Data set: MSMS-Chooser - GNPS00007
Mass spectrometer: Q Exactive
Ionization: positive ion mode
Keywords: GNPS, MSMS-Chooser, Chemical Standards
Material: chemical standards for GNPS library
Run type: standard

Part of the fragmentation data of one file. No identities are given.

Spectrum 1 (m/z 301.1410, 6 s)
strong (>30%): 301.141
medium (5-30%): 102.092 123.117 126.159 140.143 143.095 193.139 228.180 240.233 250.131

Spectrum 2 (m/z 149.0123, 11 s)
strong (>30%): 84.961
medium (5-30%): 102.971 121.029
weak (<5%): 56.966 65.039 93.071 105.964 120.982 121.040 121.102
